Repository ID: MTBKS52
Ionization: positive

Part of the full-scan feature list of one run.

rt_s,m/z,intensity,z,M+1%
1038,170.096,1.4e1,-,-
1038,630.602,4.7e1,-,-
1038,679.693,2.6e1,-,-
1038,656.619,2.5e1,-,-
1038,706.726,2.4e1,-,-
1038,726.681,1.4e1,-,-
1039,538.532,4.8e1,-,-
1039,674.663,4.2e1,-,-
1039,574.542,3.6e1,-,-
1039,704.714,3.3e1,-,-
1039,512.530,3.1e1,-,-
1039,684.632,2.7e1,-,-
1039,714.713,2.3e1,-,-
1039,549.525,2.2e1,-,-
1039,124.093,1.2e1,-,-
1039,692.709,3.7e1,-,-
1039,442.310,3.3e1,-,-
1039,355.287,3.0e1,-,-
1039,572.526,2.1e1,-,-
1040,623.637,3.8e1,-,-
1040,649.646,3.2e1,-,-
1040,579.576,3.0e1,-,-
1040,634.878,2.5e1,-,-
1040,587.534,2.3e1,-,-
1040,703.697,1.7e1,-,-
1040,909.775,1.7e1,-,-
1040,701.675,1.3e1,-,-
1040,602.565,4.1e1,-,-
1040,498.913,4.0e1,-,-
1040,146.983,3.4e1,-,-
1040,537.917,2.8e1,-,-
1040,653.675,2.3e1,-,-
1040,654.611,2.1e1,-,-
1040,756.752,1.3e1,-,-
1040,149.935,9.1e0,-,-
1041,638.656,4.9e1,-,-
1041,593.583,4.1e1,-,-
1041,652.685,3.5e1,-,-
1041,575.420,3.0e1,-,-
1041,553.554,2.9e1,-,-
1041,589.546,2.7e1,-,-
1041,718.726,2.5e1,-,-
1041,631.603,2.3e1,-,-
1041,770.863,1.7e1,-,-
1041,611.630,3.7e1,-,-
1041,773.805,2.1e1,-,-
1041,559.385,1.6e1,-,-
1041,365.891,1.5e1,-,-
1041,420.333,1.4e1,-,-
1042,522.502,3.7e1,-,-
1042,455.322,3.7e1,-,-
1042,647.624,3.3e1,-,-
1042,633.616,3.1e1,-,-
1042,661.643,2.9e1,-,-
1042,651.662,2.7e1,-,-
1042,523.511,2.4e1,-,-
1042,700.679,2.4e1,-,-
1042,584.607,2.2e1,-,-
1042,542.573,1.8e1,-,-
1042,273.173,4.9e1,-,-
1042,304.976,3.8e1,-,-
1042,686.668,3.4e1,-,-
1042,569.585,3.1e1,-,-
1042,597.628,3.0e1,-,-
1042,677.687,2.8e1,-,-
1042,605.914,2.2e1,-,-
1042,533.491,1.7e1,-,-
1042,147.937,1.4e1,-,-
1042,737.767,1.1e1,-,-
1043,621.627,3.9e1,-,-
1043,574.531,3.8e1,-,-
1043,555.571,2.7e1,-,-
1043,640.576,2.2e1,-,-
1043,558.518,1.8e1,-,-
1043,540.559,4.9e1,-,-
1043,1021.667,4.3e1,-,-
1043,642.608,2.8e1,-,-
1043,572.519,2.3e1,-,-
1043,521.478,2.3e1,-,-
1043,393.306,1.4e1,-,-
1044,524.520,4.5e1,-,-
1044,548.521,4.2e1,-,-
1044,526.543,3.8e1,-,-
1044,690.690,3.7e1,-,-
1044,702.695,3.0e1,-,-
1044,726.682,1.9e1,-,-
1044,523.501,1.8e1,-,-
1044,663.483,1.5e1,-,-
1044,362.932,3.9e1,-,-
1044,609.626,3.8e1,-,-
1044,666.687,3.1e1,-,-
1044,553.562,3.1e1,-,-
1044,670.634,2.9e1,-,-
1044,535.510,2.4e1,-,-
1044,547.504,2.2e1,-,-
1044,698.669,2.2e1,-,-
1044,685.663,2.0e1,-,-
1044,667.682,1.8e1,-,-
1044,557.474,1.7e1,-,-
1044,339.349,1.7e1,-,-
1044,304.306,1.2e1,-,-
1045,674.670,4.7e1,-,-
1045,663.663,3.1e1,-,-
1045,665.686,3.0e1,-,-
1045,537.525,2.9e1,-,-
1045,704.703,2.7e1,-,-
1045,217.107,2.2e1,-,-
1045,645.625,1.9e1,-,-
1045,573.517,1.9e1,-,-
1045,413.269,3.8e1,-,-
1045,673.648,2.9e1,-,-
1045,496.489,2.6e1,-,-
1045,639.664,2.4e1,-,-
1045,518.477,2.1e1,-,-
1045,601.550,2.1e1,-,-
1045,773.822,1.7e1,-,-
1045,870.782,1.7e1,-,-
1045,643.613,1.5e1,-,-
1046,619.610,3.2e1,-,-
1046,686.673,3.0e1,-,-
1046,215.129,2.8e1,-,-
1046,537.922,2.3e1,-,-
1046,668.615,2.0e1,-,-
1046,102.087,1.8e1,-,-
1046,693.726,1.8e1,-,-
1046,515.359,1.6e1,-,-
1046,658.642,4.3e1,-,-
1046,651.679,3.1e1,-,-
1046,611.638,2.9e1,-,-
1046,675.670,2.5e1,-,-
1046,716.724,2.5e1,-,-
1046,691.693,2.4e1,-,-
1046,626.667,1.7e1,-,-
1046,530.487,1.4e1,-,-
1046,654.703,1.3e1,-,-
1046,603.421,1.0e1,-,-
1047,581.586,3.2e1,-,-
1047,673.889,2.3e1,-,-
1047,560.529,4.1e1,-,-
1047,614.562,3.5e1,-,-
1047,642.608,2.8e1,-,-
1047,692.720,2.5e1,-,-
1047,730.733,2.1e1,-,-
1047,442.307,2.1e1,-,-
1047,471.336,2.0e1,-,-
1047,627.578,1.1e1,-,-
1048,534.506,3.8e1,-,-
1048,565.560,3.3e1,-,-
1048,623.449,3.3e1,-,-
1048,546.503,2.9e1,-,-
1048,563.538,2.9e1,-,-
1048,661.664,2.2e1,-,-
1048,626.556,2.1e1,-,-
1048,673.660,1.8e1,-,-
1048,681.691,1.5e1,-,-
1048,112.087,9.3e0,-,-
1048,609.629,4.4e1,-,-
1048,469.934,4.1e1,-,-
1048,498.904,3.4e1,-,-
1048,654.587,1.9e1,-,-
1049,607.607,4.3e1,-,-
1049,567.580,4.1e1,-,-
1049,658.632,3.9e1,-,-
1049,553.556,2.9e1,-,-
1049,570.470,1.6e1,-,-
1049,527.534,1.6e1,-,-
1049,136.021,1.1e1,-,-
1049,464.429,1.0e1,-,-
1049,690.699,3.9e1,-,-
1049,656.614,3.2e1,-,-
1049,591.578,2.9e1,-,-
1049,1023.637,1.7e1,-,-
1049,500.526,1.3e1,-,-
1050,644.616,4.5e1,-,-
1050,577.557,2.9e1,-,-
1050,549.521,2.5e1,-,-
1050,589.556,2.3e1,-,-
1050,615.576,2.2e1,-,-
1050,689.677,2.2e1,-,-
1050,1221.747,1.9e1,-,-
1050,186.148,1.6e1,-,-
1050,170.097,1.3e1,-,-
1050,537.514,3.7e1,-,-
1050,510.504,3.4e1,-,-
1050,304.978,3.3e1,-,-
1050,642.595,3.1e1,-,-
1050,539.540,2.8e1,-,-
1050,532.497,2.1e1,-,-
1050,521.494,1.8e1,-,-
1050,629.591,1.5e1,-,-
1050,637.833,1.3e1,-,-
1050,173.081,9.7e0,-,-
1051,593.592,4.4e1,-,-
1051,574.534,4.4e1,-,-
1051,581.596,3.9e1,-,-
1051,597.611,3.8e1,-,-
1051,623.637,3.7e1,-,-
1051,508.483,2.7e1,-,-
1051,657.616,1.8e1,-,-
1051,442.303,1.7e1,-,-
1051,102.091,1.7e1,-,-
1051,124.085,1.6e1,-,-
1051,676.676,4.5e1,-,-
1051,524.524,4.4e1,-,-
1051,649.653,3.8e1,-,-
1051,597.624,3.2e1,-,-
1051,579.577,3.2e1,-,-
1051,611.627,2.8e1,-,-
1051,698.657,2.8e1,-,-
1051,656.628,2.7e1,-,-
1051,546.510,2.7e1,-,-
1051,741.878,1.9e1,-,-
1051,444.341,1.5e1,-,-
1051,480.466,1.4e1,-,-
1051,420.333,1.0e1,-,-
1052,628.592,3.3e1,-,-
1052,621.628,3.3e1,-,-
1052,605.591,3.2e1,-,-
1052,551.544,2.7e1,-,-
1052,509.494,2.2e1,-,-
1052,558.496,2.0e1,-,-
1052,523.504,1.8e1,-,-
1052,518.465,1.8e1,-,-
1052,217.104,1.7e1,-,-
1052,484.499,1.6e1,-,-
1052,575.421,1.4e1,-,-
1052,527.542,1.4e1,-,-
1052,945.827,1.3e1,-,-
1052,678.685,4.1e1,-,-
1053,623.630,3.5e1,-,-
1053,704.705,3.5e1,-,-
1053,635.635,3.1e1,-,-
1053,645.621,2.8e1,-,-
1053,714.697,2.0e1,-,-
1053,561.528,2.0e1,-,-
1053,693.706,1.7e1,-,-
1053,526.538,4.2e1,-,-
1053,182.193,3.0e1,-,-
1053,534.512,3.0e1,-,-
1053,600.555,2.9e1,-,-
1053,535.501,2.2e1,-,-
1053,626.660,2.2e1,-,-
1053,603.570,2.1e1,-,-
1053,498.496,1.6e1,-,-
1053,699.687,1.3e1,-,-
1053,555.460,1.2e1,-,-
1054,676.684,4.3e1,-,-
1054,548.528,3.8e1,-,-
1054,574.550,3.3e1,-,-
1054,700.681,2.6e1,-,-
1054,587.535,2.1e1,-,-
1054,547.507,2.0e1,-,-
1054,359.242,1.7e1,-,-
1054,674.656,4.2e1,-,-
1054,593.579,2.9e1,-,-
1054,686.682,2.5e1,-,-
1054,628.583,2.2e1,-,-
1055,186.154,3.3e1,-,-
1055,601.556,2.6e1,-,-
1055,541.549,2.5e1,-,-
1055,679.700,2.2e1,-,-
1055,716.729,2.1e1,-,-
1055,575.435,1.3e1,-,-
1055,687.671,1.2e1,-,-
1055,688.678,3.7e1,-,-
1055,591.573,3.1e1,-,-
1055,581.590,2.7e1,-,-
1055,563.529,2.5e1,-,-
1055,639.653,2.5e1,-,-
1055,611.628,2.3e1,-,-
1055,629.574,1.6e1,-,-
1056,102.129,4.1e1,-,-
1056,595.601,3.5e1,-,-
1056,506.474,2.4e1,-,-
1056,586.548,2.0e1,-,-
1056,572.514,1.8e1,-,-
1056,217.109,1.8e1,-,-
1056,520.496,1.8e1,-,-
1056,129.990,4.9e1,-,-
1056,273.171,4.8e1,-,-
1056,524.519,3.6e1,-,-
1056,338.346,2.5e1,-,-
1056,549.511,2.0e1,-,-
1056,575.543,2.0e1,-,-
1056,767.767,1.8e1,-,-
1056,124.091,1.4e1,-,-
1057,105.958,4.5e1,-,-
1057,186.151,3.4e1,-,-
1057,215.125,2.9e1,-,-
1057,694.719,2.3e1,-,-
1057,501.868,1.4e1,-,-
1057,576.563,3.8e1,-,-
1057,664.673,3.4e1,-,-
1057,530.850,3.0e1,-,-
1057,508.494,2.9e1,-,-
1057,326.879,2.5e1,-,-
1057,705.831,2.2e1,-,-
1058,229.143,4.0e1,-,-
1058,1221.755,3.5e1,-,-
1058,1043.800,2.3e1,-,-
1058,617.581,2.0e1,-,-
1058,443.327,1.6e1,-,-
1058,576.938,1.4e1,-,-
1058,401.943,4.9e1,-,-
1058,662.660,4.3e1,-,-
1058,593.593,3.1e1,-,-
1058,633.624,2.5e1,-,-
1058,215.130,2.1e1,-,-
1059,602.567,3.5e1,-,-
1059,1081.830,3.4e1,-,-
1059,706.733,2.2e1,-,-
1059,1280.753,1.8e1,-,-
1059,197.976,1.5e1,-,-
1059,638.662,4.4e1,-,-
1059,1106.703,1.7e1,-,-
1059,864.787,1.6e1,-,-
1060,1314.765,4.4e1,-,-
1060,1285.784,3.2e1,-,-
1060,644.610,3.2e1,-,-
1060,569.590,2.1e1,-,-
1060,1076.791,2.1e1,-,-
1060,940.824,2.0e1,-,-
1060,896.801,1.8e1,-,-
1060,547.499,1.8e1,-,-
1060,712.906,1.7e1,-,-
1060,1168.785,1.2e1,-,-
1060,530.839,3.8e1,-,-
1060,692.708,2.8e1,-,-
1060,975.813,2.5e1,-,-
1060,1249.759,1.9e1,-,-
1060,1589.686,1.5e1,-,-
1060,1112.772,1.5e1,-,-
1061,938.770,4.9e1,1,38
1061,1081.815,4.7e1,-,-
1061,1149.812,3.6e1,-,-
1061,684.657,2.5e1,-,-
1061,1482.681,2.3e1,-,-
1061,714.696,1.9e1,-,-
1061,1489.727,1.8e1,-,-
1061,1385.698,1.8e1,-,-
1061,1058.767,1.5e1,-,-
1061,1142.733,4.3e1,-,-
1061,1421.817,3.2e1,-,-
1061,621.618,3.1e1,-,-
1061,446.893,2.4e1,-,-
1061,598.825,2.1e1,-,-
1061,684.643,2.0e1,-,-
1061,679.693,1.7e1,-,-
1062,593.584,3.7e1,-,-
1062,1278.712,3.3e1,1,39
1062,1518.705,2.8e1,-,-
1062,1414.709,2.5e1,-,-
1062,665.674,2.4e1,-,-
1062,1550.681,2.3e1,-,-
1062,326.879,2.2e1,-,-
1062,545.484,2.1e1,-,-
1062,786.817,2.1e1,-,-
1062,940.812,2.1e1,-,-
1062,1100.754,1.6e1,-,-
1062,1246.765,4.9e1,-,-
1062,630.595,3.5e1,-,-
1062,642.611,3.1e1,-,-
1062,1518.739,2.9e1,-,-
1062,1450.719,2.6e1,-,-
1062,872.820,2.4e1,-,-
1062,583.613,2.3e1,-,-
1062,1249.730,2.2e1,-,-
1062,615.567,2.0e1,-,-
1062,535.496,1.8e1,-,-
1062,541.557,1.7e1,-,-
1062,659.649,1.4e1,-,-
1063,1210.728,3.8e1,-,-
1063,1346.710,2.9e1,-,-
1063,1618.661,2.7e1,-,-
1063,1353.762,1.9e1,-,-
1063,649.660,3.0e1,-,-
1063,656.624,2.8e1,-,-
1063,1181.740,2.5e1,-,-
1063,639.666,2.2e1,-,-
1063,520.497,2.1e1,-,-
1063,571.485,1.9e1,-,-
1063,582.867,1.8e1,-,-
1063,970.721,1.2e1,-,-
1064,666.821,4.5e1,-,-
1064,602.572,3.5e1,-,-
1064,607.597,2.9e1,-,-
1064,551.545,2.3e1,-,-
1064,661.654,2.2e1,-,-
1064,730.727,1.9e1,-,-
1064,1076.773,1.8e1,-,-
1064,984.829,1.5e1,-,-
1064,1379.710,1.5e1,-,-
1064,606.908,1.4e1,-,-
1064,604.591,4.8e1,-,-
1064,538.533,4.4e1,-,-
1064,678.689,3.7e1,-,-
1064,672.645,3.6e1,-,-
1064,658.633,3.6e1,-,-
1064,635.896,2.4e1,-,-
1064,1223.746,1.9e1,-,-
